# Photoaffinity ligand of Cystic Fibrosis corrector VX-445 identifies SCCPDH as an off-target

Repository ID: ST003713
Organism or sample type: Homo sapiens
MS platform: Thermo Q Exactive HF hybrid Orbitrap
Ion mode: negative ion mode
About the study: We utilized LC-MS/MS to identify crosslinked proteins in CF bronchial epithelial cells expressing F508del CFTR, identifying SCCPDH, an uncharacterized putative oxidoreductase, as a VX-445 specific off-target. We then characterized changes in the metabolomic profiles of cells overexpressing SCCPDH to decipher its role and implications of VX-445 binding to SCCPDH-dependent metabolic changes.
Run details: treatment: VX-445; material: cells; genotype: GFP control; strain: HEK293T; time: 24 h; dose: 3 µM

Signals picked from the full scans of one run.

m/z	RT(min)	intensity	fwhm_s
466.997	1.48	3.2e4	4
362.993	1.48	3.1e4	4
412.989	1.48	3.0e4	3
382.999	1.48	2.9e4	4
480.310	1.48	2.8e4	3
249.078	1.48	2.8e4	3
210.884	1.48	2.8e4	2
411.010	1.48	2.6e4	7
530.290	1.48	2.5e4	3
541.014	1.48	2.4e4	4
147.121	1.48	2.4e4	3
132.867	1.48	1.7e5	11
137.024	1.48	1.6e5	10
399.010	1.48	9.9e4	4
572.385	1.48	7.6e4	3
367.004	1.48	7.4e4	5
463.023	1.48	6.5e4	4
417.001	1.48	6.3e4	4
126.904	1.48	6.2e4	8
134.865	1.48	6.2e4	11
384.994	1.48	5.5e4	3
413.026	1.48	5.3e4	4
115.076	1.48	5.0e4	4
317.007	1.48	4.8e4	8
538.316	1.48	4.6e4	3
136.862	1.48	4.4e4	1
226.801	1.48	3.7e4	3
394.999	1.48	3.6e4	4
443.016	1.48	3.1e4	4
123.901	1.48	3.0e4	3
444.995	1.48	2.9e4	3
403.122	1.48	2.6e4	3
461.007	1.48	2.5e4	19
363.029	1.48	2.4e4	8
224.803	1.49	7.1e4	3
524.300	1.49	7.1e4	4
381.019	1.49	6.6e4	4
415.005	1.49	2.8e4	3
395.035	1.49	2.5e4	5
273.098	1.49	2.5e4	6
252.994	1.49	2.4e4	20
599.321	1.49	8.5e4	4
93.035	1.49	5.6e4	11
352.988	1.49	3.7e4	4
379.004	1.49	2.7e4	4
185.027	1.49	2.6e4	3
365.008	1.49	2.5e4	4
346.997	1.49	2.3e4	6
171.012	1.49	4.4e4	4
377.008	1.49	2.9e4	4
522.284	1.49	2.6e4	3
434.991	1.49	2.5e4	5
159.066	1.50	1.6e5	6
199.007	1.50	4.3e4	4
127.000	1.50	2.8e4	9
307.112	1.50	5.6e4	3
115.039	1.50	5.1e4	7
334.998	1.50	4.8e4	6
597.305	1.50	3.1e4	4
409.014	1.50	2.7e4	4
349.013	1.51	5.0e4	9
201.076	1.52	6.4e4	18
302.991	1.52	2.7e4	6
165.019	1.54	9.7e4	12
145.086	1.54	2.7e4	17
173.926	1.55	2.7e4	10
106.040	1.56	7.7e4	1
160.841	1.56	7.2e4	6
162.838	1.56	7.0e4	6
145.050	1.59	1.8e5	6
99.926	1.59	2.4e4	18
106.041	1.59	1.1e5	2
115.920	1.59	3.5e4	15
121.029	1.59	3.8e4	14
157.050	1.60	2.5e4	12
143.071	1.60	8.0e4	7
209.045	1.64	2.3e4	4
131.071	1.66	1.5e5	9
117.055	1.67	2.0e5	4
101.024	1.67	1.6e5	4
241.989	1.67	3.2e4	3
337.029	1.68	3.4e4	19
451.039	1.68	2.6e4	20
830.594	1.68	5.5e4	9
437.023	1.68	4.0e4	26
365.024	1.68	2.4e4	24
415.021	1.69	3.1e4	23
223.020	1.69	2.8e4	15
386.990	1.69	2.5e4	25
449.023	1.69	2.3e4	20
383.015	1.69	3.6e4	27
333.018	1.69	3.3e4	22
154.992	1.69	3.0e4	25
743.545	1.69	2.9e4	6
164.035	1.70	5.5e4	5
276.991	1.70	4.2e4	28
798.610	1.70	2.8e4	7
515.015	1.70	2.7e4	22
255.026	1.70	2.4e4	13
469.029	1.70	3.3e4	31
245.103	1.70	1.5e5	6
433.012	1.70	3.6e4	29
501.036	1.70	2.7e4	19
804.578	1.71	1.2e5	12
742.541	1.71	5.9e4	7
797.607	1.71	5.6e4	10
700.530	1.71	3.2e4	6
204.989	1.71	2.5e4	52
100.933	1.71	1.0e5	26
403.001	1.71	2.4e4	19
355.020	1.72	5.8e4	29
387.026	1.72	4.2e4	20
455.014	1.72	3.8e4	29
369.035	1.72	2.7e4	14
831.597	1.72	2.7e4	11
71.014	1.72	3.6e4	4
185.962	1.72	3.1e4	4
744.558	1.72	3.1e4	7
777.550	1.72	2.4e4	9
106.041	1.73	7.3e4	1
716.526	1.73	5.7e4	7
144.923	1.73	3.0e4	23
172.097	1.73	2.5e4	5
73.029	1.73	9.4e4	3
537.018	1.73	2.8e4	27
289.012	1.74	2.5e4	16
487.020	1.74	3.8e4	21
417.017	1.74	2.7e4	32
453.018	1.74	2.4e4	22
447.027	1.74	2.9e4	21
219.087	1.74	2.4e4	6
243.078	1.75	5.6e4	8
87.045	1.75	5.5e4	5
145.051	1.75	5.7e4	2
391.290	1.75	2.6e4	3
790.599	1.75	2.3e4	12
187.061	1.76	1.1e5	5
136.862	1.76	3.0e4	6
132.038	1.76	2.7e4	5
243.087	1.76	2.6e4	5
83.025	1.76	1.9e5	5
129.019	1.76	7.8e4	6
146.057	1.76	7.1e4	6
129.055	1.77	2.1e5	5
199.007	1.77	5.0e4	4
211.000	1.77	2.6e4	12
220.984	1.77	2.4e4	9
136.862	1.77	3.7e4	3
299.016	1.77	3.3e4	17
128.996	1.77	2.9e4	12
513.019	1.77	2.8e4	14
445.032	1.77	2.5e4	8
477.018	1.77	2.4e4	12
281.006	1.77	2.3e4	27
553.214	1.77	7.5e4	4
285.001	1.77	5.5e4	8
211.105	1.77	4.1e4	4
418.996	1.77	3.7e4	11
99.045	1.77	3.5e4	4
231.087	1.77	3.4e4	4
303.007	1.77	3.2e4	21
384.994	1.77	2.8e4	3
609.039	1.77	2.6e4	4
539.035	1.77	2.6e4	4
473.005	1.77	2.5e4	21
589.032	1.77	2.4e4	5
323.107	1.77	2.4e4	3
503.195	1.78	8.4e4	4
209.004	1.78	5.5e4	21
267.075	1.78	5.2e4	6
334.998	1.78	4.2e4	5
273.098	1.78	3.6e4	5
84.951	1.78	3.3e4	4
197.093	1.78	3.1e4	3
229.072	1.78	3.1e4	6
791.216	1.78	3.0e4	4
495.029	1.78	2.9e4	11
528.273	1.78	2.7e4	4
363.029	1.78	2.6e4	9
782.640	1.78	2.6e4	5
125.060	1.78	2.5e4	5
235.000	1.78	2.4e4	14
249.019	1.78	2.4e4	6
525.019	1.78	2.3e4	14
747.568	1.78	6.1e4	5
267.010	1.78	4.1e4	8
186.998	1.78	3.7e4	7
381.020	1.78	3.7e4	14
759.279	1.78	3.3e4	4
331.023	1.78	2.9e4	6
497.025	1.78	2.8e4	28
561.037	1.78	2.7e4	15
117.928	1.78	2.7e4	7
551.033	1.78	2.6e4	18
230.988	1.78	2.6e4	4
495.009	1.78	2.5e4	3
547.022	1.78	2.3e4	32
171.012	1.79	9.9e4	4
345.019	1.79	8.7e4	6
313.081	1.79	8.3e4	8
202.087	1.79	7.8e4	4
187.941	1.79	7.5e4	10
246.083	1.79	5.9e4	4
423.008	1.79	4.4e4	28
218.988	1.79	4.3e4	30
248.096	1.79	4.2e4	4
232.932	1.79	3.7e4	8
514.180	1.79	3.4e4	4
264.991	1.79	2.7e4	5
479.034	1.79	2.7e4	15
335.014	1.79	2.5e4	13
391.024	1.79	2.4e4	8
82.954	1.79	7.9e4	6
235.003	1.79	3.1e4	8
124.991	1.79	2.9e4	5
541.014	1.79	2.7e4	7
171.007	1.79	2.5e4	12
212.998	1.79	2.4e4	7
452.999	1.79	2.4e4	5
246.091	1.80	1.1e5	3
115.003	1.80	7.9e4	6
247.100	1.80	6.4e4	4
432.027	1.80	4.7e4	5
109.040	1.80	3.8e4	1
343.070	1.80	3.8e4	4
257.005	1.80	3.3e4	31
552.274	1.80	3.0e4	3
526.166	1.80	2.4e4	3
506.289	1.80	4.4e4	4
308.089	1.80	3.4e4	6
201.103	1.80	2.8e4	4
271.001	1.80	2.5e4	18
468.993	1.80	2.3e4	42
513.176	1.81	1.3e5	5
281.070	1.81	1.2e5	6
246.093	1.81	6.7e4	4
230.988	1.81	2.5e4	2
348.993	1.81	2.4e4	8
96.960	1.81	3.0e4	5
559.041	1.81	2.6e4	7
448.209	1.81	2.3e4	3
283.067	1.81	4.9e4	6
317.007	1.81	4.8e4	10
203.111	1.81	4.4e4	5
204.981	1.81	3.1e4	5
403.021	1.81	2.5e4	22
320.998	1.82	3.3e4	59
180.033	1.82	3.1e4	4
531.010	1.82	2.9e4	4
438.167	1.82	7.2e4	3
153.981	1.82	3.0e4	8
353.049	1.83	1.9e5	13
136.862	1.83	4.0e4	2
375.157	1.83	3.6e4	5
503.016	1.83	2.2e4	16
117.055	1.84	1.7e5	7
342.088	1.85	2.6e4	9
130.058	1.86	6.6e4	14
144.066	1.86	4.1e4	4
162.838	1.87	4.4e4	3
189.076	1.87	2.3e4	5
160.841	1.87	4.3e4	3
189.858	1.89	5.8e4	2
173.045	1.89	3.1e4	5
187.860	1.89	1.1e5	2
141.867	1.89	3.8e4	2
197.807	1.90	4.9e4	3
195.810	1.90	4.3e4	2
199.805	1.90	2.3e4	2
116.071	1.91	2.7e4	7
257.028	1.92	7.1e4	4
136.862	1.92	5.2e4	10
235.918	1.92	2.6e4	5
206.988	1.92	2.5e4	31
74.033	1.93	4.5e4	4
302.991	1.93	2.6e4	6
233.934	1.93	1.1e5	6
201.997	1.93	8.7e4	6
368.999	1.93	4.7e4	26
529.031	1.93	2.8e4	7
493.013	1.93	2.3e4	2
579.028	1.93	2.3e4	32
134.864	1.94	1.0e5	26
319.002	1.94	4.2e4	36
127.076	1.94	3.6e4	4
185.006	1.94	3.3e4	6
286.996	1.94	3.1e4	26
288.965	1.94	2.5e4	4
380.999	1.94	2.3e4	23
479.016	1.94	2.3e4	15
252.994	1.94	3.8e4	2
134.894	1.94	3.1e4	11
296.930	1.94	2.7e4	8
501.000	1.94	2.5e4	8
248.999	1.94	2.5e4	8
254.990	1.94	2.4e4	23
158.082	1.95	1.5e5	5
110.975	1.95	1.1e5	11
236.093	1.95	1.0e5	7
170.987	1.95	6.7e4	39
336.993	1.95	4.3e4	6
469.013	1.95	2.7e4	2
440.998	1.95	2.4e4	30
216.944	1.95	8.4e4	6
178.050	1.95	6.7e4	5
351.009	1.95	4.6e4	15
159.886	1.95	4.6e4	9
180.014	1.95	3.0e4	4
413.026	1.95	2.8e4	7
499.004	1.95	2.6e4	15
93.046	1.95	1.0e5	2
245.903	1.95	9.2e4	3
243.891	1.95	3.7e4	3
413.006	1.95	2.5e4	4
527.035	1.95	2.4e4	7
367.020	1.95	2.3e4	29
171.066	1.96	1.0e5	4
298.930	1.96	9.0e4	6
165.019	1.96	7.4e4	2
235.935	1.96	3.1e4	4
265.912	1.96	2.8e4	9
299.089	1.96	2.6e4	5
245.898	1.96	2.6e4	2
106.041	1.96	1.2e5	2
295.922	1.96	2.4e4	6
563.016	1.96	2.3e4	8
274.996	1.96	2.3e4	31
161.913	1.97	7.3e4	8
165.019	1.97	6.2e4	2
220.988	1.97	2.7e4	6
186.905	1.98	3.6e4	7
249.892	1.98	9.3e4	8
300.926	1.98	3.7e4	7
246.892	1.98	2.7e4	8
247.898	1.98	5.1e4	8
316.921	1.98	3.8e4	10
230.989	1.98	2.4e4	7
137.035	1.99	2.2e5	3
103.920	1.99	1.9e5	4
239.904	1.99	2.1e5	9
83.025	1.99	3.5e4	2
93.046	2.00	1.4e5	6
193.910	2.00	3.0e4	9
124.983	2.00	2.4e4	9
103.920	2.00	2.0e5	1
89.024	2.00	1.7e5	7
248.922	2.00	8.4e4	12
170.884	2.00	2.6e4	13
137.035	2.01	2.4e5	3
240.902	2.01	2.2e5	9
231.943	2.01	5.1e4	10
245.903	2.01	1.2e5	7
246.895	2.01	9.9e4	8
497.168	2.01	5.4e4	19
336.879	2.01	2.9e4	4
244.897	2.02	1.3e5	9
213.916	2.02	6.4e4	9
197.906	2.02	3.6e4	9
209.949	2.02	2.9e4	7
162.939	2.02	2.3e4	11
331.002	2.02	2.6e4	6
103.920	2.02	1.9e5	2
149.912	2.02	3.5e4	9
106.041	2.03	2.3e5	1
590.382	2.05	4.0e4	8
212.884	2.05	3.1e4	10
310.967	2.05	2.9e4	6
168.886	2.07	8.8e4	13
106.041	2.08	7.1e4	1
124.890	2.08	2.7e4	11
216.877	2.08	1.4e5	13
122.893	2.08	8.9e4	11
186.897	2.08	2.5e4	8
89.024	2.09	1.4e5	1
189.858	2.10	6.1e4	4
106.041	2.10	1.5e5	1
400.014	2.10	3.3e4	3
89.024	2.11	1.3e5	9
187.861	2.11	9.5e4	4
141.867	2.11	3.9e4	4
143.864	2.11	2.5e4	5
199.805	2.11	2.3e4	4
181.050	2.12	8.2e4	9
197.808	2.12	5.2e4	4
303.081	2.12	5.0e4	3
195.810	2.12	3.6e4	5
370.995	2.12	3.3e4	4
332.096	2.12	3.0e4	3
188.092	2.13	1.6e5	5
307.096	2.13	2.8e4	3
106.041	2.14	1.0e5	1
322.077	2.14	3.3e4	4
135.010	2.14	6.8e4	2
160.935	2.14	4.2e4	20
152.116	2.14	2.9e4	5
437.214	2.15	1.0e5	3
146.082	2.15	4.2e4	5
80.965	2.15	3.4e4	4
286.091	2.15	6.2e4	4
445.200	2.15	3.6e4	4
